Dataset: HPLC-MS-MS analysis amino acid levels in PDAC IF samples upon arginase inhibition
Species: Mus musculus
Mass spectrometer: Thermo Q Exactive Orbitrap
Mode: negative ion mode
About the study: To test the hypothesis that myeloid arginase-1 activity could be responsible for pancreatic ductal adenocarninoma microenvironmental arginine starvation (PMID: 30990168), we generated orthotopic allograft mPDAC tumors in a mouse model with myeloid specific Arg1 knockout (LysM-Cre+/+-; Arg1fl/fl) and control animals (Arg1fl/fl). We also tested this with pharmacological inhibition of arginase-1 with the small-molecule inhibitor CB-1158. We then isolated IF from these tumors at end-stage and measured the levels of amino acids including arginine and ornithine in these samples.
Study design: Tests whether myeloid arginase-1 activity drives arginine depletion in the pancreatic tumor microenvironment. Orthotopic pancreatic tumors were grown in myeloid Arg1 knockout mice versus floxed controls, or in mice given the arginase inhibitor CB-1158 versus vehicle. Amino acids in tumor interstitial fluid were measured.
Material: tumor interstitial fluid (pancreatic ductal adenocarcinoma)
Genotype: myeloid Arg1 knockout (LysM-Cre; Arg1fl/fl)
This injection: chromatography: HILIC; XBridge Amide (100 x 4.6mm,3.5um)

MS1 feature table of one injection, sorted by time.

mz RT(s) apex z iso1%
253.031 401 1.2e5 - -
270.986 401 9.9e4 - -
173.001 401 9.4e4 - -
156.030 401 7.8e4 - -
352.047 401 7.8e4 - -
226.903 401 7.6e4 - -
370.057 401 7.2e4 - -
208.062 401 5.0e4 - -
381.079 401 4.4e4 - -
94.030 401 4.3e4 - -
172.941 401 4.1e4 - -
209.021 401 3.4e4 - -
156.937 401 2.8e4 - -
180.038 401 2.4e4 - -
383.047 403 2.2e5 - -
181.051 403 1.6e5 - -
204.100 403 1.2e5 - -
250.057 403 1.1e5 - -
130.015 403 9.8e4 - -
141.022 403 9.4e4 - -
173.015 403 6.4e4 - -
305.013 403 6.3e4 - -
193.072 403 5.9e4 - -
135.012 403 5.2e4 - -
355.067 403 4.6e4 - -
129.014 403 4.2e4 - -
140.972 403 4.2e4 - -
202.987 403 4.0e4 - -
226.024 403 3.7e4 - -
146.025 403 2.7e4 - -
136.040 403 2.7e4 - -
315.254 403 2.6e4 - -
201.026 404 4.4e5 - -
348.040 404 1.9e5 1 17
314.980 404 1.7e5 - -
167.878 404 1.5e5 - -
299.006 404 1.4e5 - -
201.113 404 1.2e5 - -
141.011 404 1.1e5 - -
382.063 404 9.8e4 - -
254.968 404 8.8e4 - -
255.012 404 8.5e4 - -
130.059 404 7.2e4 - -
181.012 404 6.8e4 - -
235.974 404 5.6e4 - -
92.048 404 5.5e4 - -
187.002 404 5.0e4 - -
219.007 404 3.8e4 - -
146.046 404 3.2e4 - -
321.083 404 2.9e4 - -
218.999 404 2.8e4 - -
151.061 406 4.0e5 - -
245.030 406 2.5e5 1 14
267.109 406 2.2e5 - -
238.994 406 1.4e5 - -
142.975 406 1.1e5 - -
176.039 406 1.1e5 - -
118.030 406 1.0e5 - -
245.012 406 7.5e4 - -
229.003 406 7.2e4 - -
203.023 406 7.0e4 - -
89.047 406 6.6e4 - -
141.062 406 4.6e4 - -
244.155 406 4.6e4 - -
136.863 406 4.3e4 - -
148.062 406 3.7e4 - -
143.992 406 3.4e4 - -
359.031 406 3.4e4 - -
350.056 406 3.1e4 - -
412.957 406 2.8e4 - -
295.228 406 2.7e4 - -
120.020 406 2.4e4 - -
77.029 406 2.3e4 - -
121.014 406 2.2e4 - -
127.001 407 1.9e5 - -
113.036 407 1.1e5 - -
238.049 407 1.1e5 - -
234.976 407 9.8e4 - -
262.057 407 8.9e4 - -
94.981 407 7.4e4 - -
202.072 407 6.0e4 - -
338.055 407 5.9e4 - -
321.148 407 4.9e4 - -
171.874 407 4.2e4 - -
287.002 407 4.2e4 - -
396.983 407 3.7e4 - -
190.018 407 3.5e4 - -
174.993 407 3.3e4 - -
157.014 407 2.5e4 - -
177.041 409 2.5e5 - -
138.056 409 2.3e5 - -
134.047 409 2.1e5 - -
326.111 409 1.8e5 - -
311.052 409 1.8e5 - -
146.028 409 1.7e5 - -
302.066 409 1.3e5 - -
169.878 409 1.2e5 - -
156.998 409 1.0e5 - -
329.063 409 8.5e4 - -
320.045 409 8.0e4 - -
203.050 409 7.6e4 - -
156.985 409 7.0e4 - -
151.040 409 6.8e4 - -
150.035 409 5.4e4 - -
182.046 409 4.6e4 - -
320.997 409 4.0e4 - -
206.067 409 3.5e4 - -
266.089 409 3.2e4 - -
340.035 409 3.0e4 - -
119.039 409 2.7e4 - -
207.087 409 2.6e4 - -
283.029 409 2.2e4 - -
295.067 410 1.8e5 - -
277.057 410 1.4e5 - -
195.087 410 1.1e5 - -
147.066 410 8.2e4 - -
93.046 410 7.8e4 - -
315.012 410 5.3e4 - -
101.061 410 2.7e4 - -
303.083 411 2.3e5 - -
217.034 411 1.7e5 - -
233.008 411 1.5e5 - -
89.037 411 2.9e4 - -
136.028 413 3.2e5 - -
223.020 413 2.4e5 - -
306.058 413 1.5e5 - -
192.990 413 1.4e5 - -
208.964 413 1.4e5 - -
125.901 413 1.1e5 - -
171.027 413 8.3e4 - -
190.051 413 5.3e4 - -
304.063 413 4.4e4 - -
210.961 413 3.8e4 - -
156.005 413 3.5e4 - -
140.035 413 2.8e4 - -
241.218 413 2.6e4 - -
277.181 413 2.0e4 - -
197.808 414 4.7e5 - -
135.895 414 4.3e5 - -
98.967 414 2.2e5 - -
165.019 414 2.1e5 - -
132.900 414 2.0e5 - -
199.805 414 1.9e5 - -
178.018 414 1.3e5 - -
153.869 414 1.3e5 - -
137.892 414 1.3e5 - -
208.978 414 1.1e5 - -
154.058 414 5.8e4 - -
161.082 414 5.5e4 - -
208.906 414 3.6e4 - -
186.114 414 3.6e4 - -
241.030 414 2.5e4 - -
75.022 414 2.1e4 - -
132.946 416 4.6e5 - -
192.959 416 3.9e5 - -
195.811 416 3.5e5 - -
245.007 416 2.8e5 - -
132.868 416 2.7e5 - -
118.970 416 2.6e5 - -
152.884 416 1.6e5 - -
166.861 416 1.6e5 - -
184.832 416 1.4e5 - -
150.887 416 1.4e5 - -
168.858 416 1.3e5 - -
192.034 416 1.3e5 - -
255.822 416 1.2e5 - -
182.835 416 1.2e5 - -
210.991 416 1.1e5 - -
257.819 416 1.1e5 - -
196.029 416 1.1e5 - -
247.004 416 9.1e4 - -
86.000 416 8.9e4 - -
227.356 416 8.6e4 - -
214.996 416 8.5e4 - -
155.866 416 7.3e4 - -
207.051 416 7.3e4 - -
119.947 416 6.8e4 - -
176.981 416 5.4e4 - -
196.041 416 5.3e4 - -
242.790 416 4.5e4 - -
229.087 416 4.5e4 - -
166.984 416 4.1e4 - -
167.035 416 3.9e4 - -
164.058 416 3.4e4 - -
102.028 416 3.2e4 - -
251.079 416 3.0e4 - -
172.908 416 2.5e4 - -
127.051 416 2.3e4 - -
160.842 417 7.2e5 - -
130.889 417 6.2e5 - -
128.892 417 6.1e5 - -
162.839 417 5.7e5 - -
164.840 417 2.5e5 - -
168.914 417 2.3e5 - -
281.054 417 2.2e5 - -
132.886 417 2.1e5 - -
165.837 417 1.9e5 - -
163.840 417 1.7e5 - -
152.002 417 1.5e5 - -
213.017 417 1.5e5 - -
244.023 417 1.3e5 - -
194.956 417 1.1e5 - -
148.864 417 1.1e5 - -
220.971 417 9.7e4 - -
209.934 417 9.0e4 - -
152.937 417 8.3e4 - -
103.004 417 7.1e4 - -
157.908 417 6.9e4 - -
215.015 417 6.7e4 - -
162.023 417 6.5e4 - -
154.934 417 6.2e4 - -
180.034 417 6.2e4 - -
148.033 417 5.7e4 - -
89.034 417 5.1e4 - -
168.832 417 5.0e4 - -
194.906 417 4.8e4 - -
222.968 417 4.0e4 - -
140.987 417 2.6e4 - -
165.056 417 2.2e4 - -
144.870 419 4.4e5 - -
146.867 419 3.8e5 - -
210.932 419 3.6e5 - -
170.911 419 1.6e5 - -
286.912 419 1.1e5 - -
250.981 419 5.9e4 - -
151.007 419 3.7e4 - -
312.908 419 3.7e4 - -
173.968 419 2.0e4 - -
241.181 420 3.2e4 - -
329.923 420 2.3e4 - -
86.025 422 1.4e5 - -
174.964 422 7.3e4 - -
176.961 422 2.2e4 - -
216.905 422 1.7e4 - -
148.007 423 5.5e4 - -
409.104 423 2.2e4 - -
80.917 423 2.0e4 - -
264.057 423 1.6e4 - -
262.060 425 4.7e4 - -
125.001 426 7.4e5 - -
72.943 426 6.6e5 - -
142.973 426 3.8e5 - -
123.949 426 9.6e4 - -
125.946 426 7.6e4 - -
106.923 426 5.2e4 - -
108.920 426 4.9e4 - -
301.982 426 3.7e4 - -
248.979 426 3.6e4 - -
127.944 426 2.9e4 - -
91.967 426 2.6e4 - -
303.979 426 2.5e4 - -
199.970 426 2.4e4 - -
140.976 428 3.7e5 - -
87.973 428 2.6e5 - -
195.976 428 2.5e5 - -
193.979 428 2.0e5 - -
89.970 428 1.9e5 - -
197.973 428 1.3e5 - -
144.970 428 1.2e5 - -
74.940 428 9.8e4 - -
329.483 428 6.5e4 - -
328.485 428 6.0e4 - -
330.482 428 5.2e4 - -
127.996 428 4.0e4 - -
354.986 428 3.6e4 - -
356.983 428 3.4e4 - -
327.486 428 3.2e4 - -
331.480 428 3.0e4 - -
462.990 428 3.0e4 - -
246.982 428 2.4e4 - -
367.244 428 2.2e4 - -
127.017 428 1.6e4 - -
166.009 429 9.3e4 - -
121.033 429 4.2e4 - -
181.028 429 3.3e4 - -
76.012 429 2.0e4 - -
110.917 429 1.6e4 - -
96.987 431 3.2e5 - -
164.012 431 3.0e5 - -
198.954 431 1.3e5 - -
83.051 431 1.1e5 - -
131.045 431 1.1e5 - -
365.247 431 5.2e4 - -
395.275 431 4.8e4 - -
315.210 431 4.8e4 - -
101.061 431 4.7e4 - -
276.932 431 3.4e4 - -
131.035 432 5.3e5 - -
102.020 432 4.4e5 - -
144.067 432 3.6e5 - -
112.896 432 2.3e5 - -
139.985 432 1.8e5 - -
185.057 432 1.5e5 - -
393.278 432 1.5e5 - -
159.066 432 1.5e5 - -
134.049 432 1.3e5 - -
252.942 432 1.2e5 - -
178.051 432 8.8e4 - -
319.241 432 6.8e4 - -
339.210 432 6.3e4 - -
261.007 432 6.1e4 - -
232.924 432 4.8e4 - -
231.044 434 7.6e5 - -
116.972 434 7.3e5 - -
173.004 434 7.3e5 - -
158.082 434 6.7e5 - -
148.991 434 6.3e5 - -
229.048 434 5.5e5 - -
130.957 434 5.2e5 - -
195.010 434 5.2e5 - -
190.036 434 5.0e5 - -
85.030 434 4.2e5 - -
189.034 434 4.2e5 - -
96.969 434 4.1e5 - -
147.066 434 3.9e5 - -
187.019 434 3.6e5 - -
217.003 434 3.6e5 - -
132.946 434 3.5e5 - -
244.023 434 3.1e5 - -
163.840 434 3.1e5 - -
163.025 434 2.9e5 - -
187.098 434 2.8e5 - -
162.843 434 2.7e5 - -
158.034 434 2.7e5 - -
192.959 434 2.7e5 - -
175.001 434 2.7e5 - -
304.946 434 2.7e5 - -
164.840 434 2.6e5 - -
165.837 434 2.6e5 - -
165.040 434 2.5e5 - -
130.015 434 2.5e5 - -
210.076 434 2.3e5 - -
209.934 434 2.3e5 - -
96.922 434 2.3e5 - -
156.067 434 2.1e5 - -
183.007 434 2.1e5 - -
115.004 434 2.0e5 - -
192.998 434 2.0e5 - -
82.954 434 1.6e5 - -
188.093 434 1.6e5 - -
215.129 434 1.6e5 - -
118.054 434 1.4e5 - -
132.954 434 1.4e5 - -
286.912 434 1.2e5 - -
166.836 434 1.2e5 - -
148.065 434 1.2e5 - -
230.997 434 1.1e5 - -
140.010 434 1.1e5 - -
175.025 434 1.0e5 - -
246.020 434 9.5e4 - -
215.033 434 8.1e4 - -
315.041 434 7.8e4 - -
159.030 434 7.6e4 - -
167.989 434 7.4e4 - -
161.009 434 6.6e4 - -
136.020 434 5.8e4 - -
317.225 434 5.8e4 - -
136.892 435 6.5e5 - -
190.072 435 5.5e5 - -
88.041 435 5.5e5 - -
228.009 435 3.8e5 - -
88.004 435 3.2e5 - -
289.037 435 2.9e5 - -
250.981 435 2.9e5 - -
239.059 435 2.7e5 - -
135.895 435 2.2e5 - -
252.979 435 2.1e5 - -
245.007 435 1.4e5 - -
279.039 435 1.1e5 - -
173.096 437 7.3e5 - -
189.000 437 6.0e5 - -
160.842 437 5.0e5 - -
222.969 437 2.6e5 - -
247.039 437 2.1e5 - -
132.900 437 1.3e5 - -
179.038 437 1.1e5 - -
148.980 438 6.6e5 - -
417.323 438 2.7e5 - -
108.020 438 2.7e5 - -
277.024 438 2.5e5 - -
247.014 438 2.4e5 - -
339.076 438 1.6e5 - -
199.805 440 5.9e5 - -
164.954 440 5.0e5 - -
201.802 440 1.8e5 - -
214.996 440 1.6e5 - -
303.059 440 1.4e5 - -
193.072 440 1.2e5 - -
88.634 441 4.9e5 - -
222.011 441 4.8e5 - -
263.059 441 4.5e5 - -
263.041 441 1.7e5 - -
307.035 442 3.3e5 - -
114.024 442 3.1e5 - -
92.033 442 2.8e5 - -
155.010 442 2.4e5 - -
214.022 442 1.8e5 - -
172.098 442 1.5e5 - -
135.027 444 4.1e5 - -
191.038 444 2.4e5 - -
